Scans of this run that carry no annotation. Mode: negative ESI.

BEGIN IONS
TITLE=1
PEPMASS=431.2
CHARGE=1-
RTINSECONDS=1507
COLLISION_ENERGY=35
385.0 100
386.1 18
179.0 5
269.1 3
371.2 2
348.0 2
297.1 1
225.0 1
END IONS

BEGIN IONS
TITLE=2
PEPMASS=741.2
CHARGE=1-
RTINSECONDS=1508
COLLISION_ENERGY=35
300.0 100
609.1 86
300.9 63
716.7 53
591.0 51
610.0 28
475.1 23
343.1 20
693.9 19
271.1 18
723.2 14
697.1 13
717.8 11
299.2 10
592.1 10
302.0 9
255.1 8
547.0 8
END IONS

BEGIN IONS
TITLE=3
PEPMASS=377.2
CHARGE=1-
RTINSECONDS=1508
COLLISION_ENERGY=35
331.0 100
179.0 19
332.0 10
143.1 3
309.2 3
307.2 2
335.0 2
333.9 2
119.0 2
289.2 1
333.0 1
308.2 1
215.4 1
161.0 1
228.3 1
END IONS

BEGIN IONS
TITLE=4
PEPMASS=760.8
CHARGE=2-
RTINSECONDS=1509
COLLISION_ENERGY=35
737.6 100
714.9 38
736.8 14
714.2 5
713.4 2
END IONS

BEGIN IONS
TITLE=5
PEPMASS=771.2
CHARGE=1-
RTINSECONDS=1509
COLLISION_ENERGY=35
609.0 100
610.1 27
463.1 17
301.0 5
464.1 3
747.9 2
725.0 2
727.2 1
746.1 1
302.0 1
END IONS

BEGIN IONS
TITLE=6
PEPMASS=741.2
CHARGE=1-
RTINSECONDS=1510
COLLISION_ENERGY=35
300.0 100
609.1 91
301.0 63
716.8 60
591.0 47
610.1 26
475.1 22
343.0 17
271.0 15
723.1 15
255.1 12
592.2 11
693.8 11
717.9 9
299.0 7
547.1 6
373.1 6
302.1 5
END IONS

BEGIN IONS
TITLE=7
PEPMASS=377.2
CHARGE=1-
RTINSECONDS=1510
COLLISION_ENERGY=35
331.0 100
179.0 11
332.0 8
308.3 3
309.3 1
119.0 1
143.0 1
307.2 1
332.9 1
END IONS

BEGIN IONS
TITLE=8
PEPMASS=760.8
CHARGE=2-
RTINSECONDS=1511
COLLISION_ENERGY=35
737.8 100
714.8 37
737.0 28
714.1 9
END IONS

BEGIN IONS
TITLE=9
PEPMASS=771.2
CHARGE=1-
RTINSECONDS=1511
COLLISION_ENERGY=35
609.1 100
610.1 24
463.0 17
301.1 7
463.9 4
725.0 2
747.5 2
727.2 2
746.2 2
302.2 1
END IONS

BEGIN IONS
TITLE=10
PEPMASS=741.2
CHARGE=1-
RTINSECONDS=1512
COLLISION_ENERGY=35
300.0 100
609.1 91
300.9 59
591.0 53
716.8 52
610.1 24
342.9 19
271.0 19
475.0 18
693.8 16
592.1 12
723.1 12
255.1 11
325.0 7
547.1 7
694.8 7
717.8 6
302.1 6
END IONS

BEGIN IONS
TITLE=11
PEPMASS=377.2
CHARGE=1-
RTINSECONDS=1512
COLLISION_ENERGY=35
331.0 100
332.1 11
179.0 10
333.0 3
161.1 3
344.9 3
308.0 2
359.1 2
333.9 2
335.0 1
143.1 1
309.0 1
203.0 1
287.9 1
307.1 1
END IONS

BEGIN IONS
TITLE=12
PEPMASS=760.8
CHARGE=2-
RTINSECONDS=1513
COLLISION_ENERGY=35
737.6 100
714.8 39
736.7 26
713.8 7
END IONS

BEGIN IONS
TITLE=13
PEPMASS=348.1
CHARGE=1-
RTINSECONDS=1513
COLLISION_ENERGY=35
304.0 100
207.0 93
290.9 22
305.1 7
208.1 3
319.1 2
278.8 2
END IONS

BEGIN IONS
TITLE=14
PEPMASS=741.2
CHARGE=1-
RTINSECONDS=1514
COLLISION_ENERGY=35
299.9 100
609.1 84
301.0 66
591.0 42
716.5 25
475.0 22
610.2 22
270.9 19
343.0 14
723.1 13
592.0 12
717.3 12
693.9 11
255.1 9
547.1 8
573.1 6
273.0 5
724.2 5
END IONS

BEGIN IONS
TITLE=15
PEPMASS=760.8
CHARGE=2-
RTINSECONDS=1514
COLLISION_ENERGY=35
737.6 100
714.6 32
736.7 29
713.6 8
715.2 6
END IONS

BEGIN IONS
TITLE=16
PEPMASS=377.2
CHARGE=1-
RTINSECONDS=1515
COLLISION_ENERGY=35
331.0 100
332.0 17
330.4 10
179.0 9
332.9 5
161.0 3
359.1 3
344.9 2
308.7 2
357.6 2
307.9 2
142.9 1
301.3 1
END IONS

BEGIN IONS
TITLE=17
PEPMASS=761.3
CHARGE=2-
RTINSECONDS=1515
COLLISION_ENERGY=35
737.5 100
738.2 49
715.0 41
736.6 36
714.2 17
715.9 3
END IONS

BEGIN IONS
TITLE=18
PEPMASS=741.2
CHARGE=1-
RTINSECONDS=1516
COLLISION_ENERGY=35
300.0 100
609.1 75
301.0 54
591.1 45
271.0 25
716.8 24
343.0 19
610.0 18
475.0 13
723.1 11
592.1 10
255.0 9
299.0 8
693.9 7
273.0 7
547.1 7
573.2 7
476.1 6
END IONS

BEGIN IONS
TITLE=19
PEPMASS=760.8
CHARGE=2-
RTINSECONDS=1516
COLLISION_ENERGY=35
737.5 100
736.7 41
714.8 36
713.8 14
END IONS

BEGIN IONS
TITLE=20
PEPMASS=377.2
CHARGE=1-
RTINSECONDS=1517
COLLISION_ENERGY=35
331.0 100
332.0 12
178.9 9
309.1 4
160.9 4
341.0 3
332.9 3
307.8 3
215.0 3
358.9 2
345.1 2
292.9 2
335.3 2
172.9 2
357.3 2
329.5 1
255.0 1
310.1 1
END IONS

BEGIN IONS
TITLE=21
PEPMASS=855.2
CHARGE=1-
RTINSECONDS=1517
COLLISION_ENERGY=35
741.1 100
808.9 35
806.9 17
611.0 14
810.1 12
807.9 12
647.1 11
633.0 10
771.1 10
829.9 8
811.0 8
633.8 6
608.9 6
830.8 6
648.1 5
742.0 5
786.9 5
693.4 5
END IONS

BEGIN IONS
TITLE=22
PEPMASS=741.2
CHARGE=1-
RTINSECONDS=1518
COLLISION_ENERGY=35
299.9 100
609.1 83
300.9 61
591.1 44
475.1 25
610.1 24
271.1 21
342.9 16
716.6 15
592.2 14
723.0 11
255.1 9
325.0 8
298.9 8
273.0 6
301.9 5
547.2 4
476.0 4
END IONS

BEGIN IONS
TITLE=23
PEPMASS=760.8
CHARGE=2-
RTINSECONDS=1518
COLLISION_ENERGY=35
737.5 100
736.6 61
714.7 37
713.8 18
END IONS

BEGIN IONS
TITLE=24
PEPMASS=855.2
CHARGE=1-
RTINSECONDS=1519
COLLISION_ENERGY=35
741.0 100
808.9 31
807.9 20
611.0 17
806.8 14
743.3 13
831.3 8
809.8 7
832.0 7
742.1 6
838.2 6
633.1 6
690.7 5
649.3 5
837.4 5
692.1 4
765.1 4
748.1 4
END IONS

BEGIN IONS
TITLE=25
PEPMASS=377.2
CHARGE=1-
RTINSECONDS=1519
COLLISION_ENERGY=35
331.0 100
331.9 21
179.1 7
344.9 7
309.2 5
333.9 4
307.8 4
332.9 4
357.7 3
359.7 2
358.9 2
289.0 2
286.1 2
255.3 2
296.0 2
353.2 2
271.8 1
215.3 1
END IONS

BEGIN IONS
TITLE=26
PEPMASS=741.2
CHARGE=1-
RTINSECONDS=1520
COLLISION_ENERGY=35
300.0 100
609.1 93
301.1 68
591.0 51
610.2 28
475.0 25
271.0 21
343.0 19
723.1 15
716.5 10
255.0 9
547.1 9
592.1 9
299.1 7
475.9 6
302.0 6
273.1 6
272.0 5
END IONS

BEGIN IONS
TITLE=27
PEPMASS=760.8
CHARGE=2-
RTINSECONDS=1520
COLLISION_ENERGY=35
737.6 100
736.8 48
714.7 44
713.9 12
END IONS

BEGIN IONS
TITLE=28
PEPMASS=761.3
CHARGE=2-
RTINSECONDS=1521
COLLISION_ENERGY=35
737.5 100
738.2 52
715.0 40
736.7 36
714.2 18
715.8 3
END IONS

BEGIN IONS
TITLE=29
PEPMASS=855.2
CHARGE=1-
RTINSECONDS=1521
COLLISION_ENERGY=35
741.0 100
808.9 29
807.2 28
633.0 20
611.1 19
832.0 16
808.2 16
836.7 12
810.4 12
691.0 10
830.4 7
734.6 7
817.8 7
665.0 7
835.4 7
612.1 6
816.3 6
609.1 5
END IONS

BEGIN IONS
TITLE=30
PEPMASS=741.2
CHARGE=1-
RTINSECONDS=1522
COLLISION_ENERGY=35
300.0 100
609.0 89
301.0 57
591.1 48
610.1 25
475.0 22
271.0 20
343.1 14
255.1 11
592.3 11
723.1 10
299.0 7
302.1 7
325.0 6
476.1 6
547.1 5
465.0 5
724.1 5
END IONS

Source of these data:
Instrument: Thermo Scientific LTQ FT
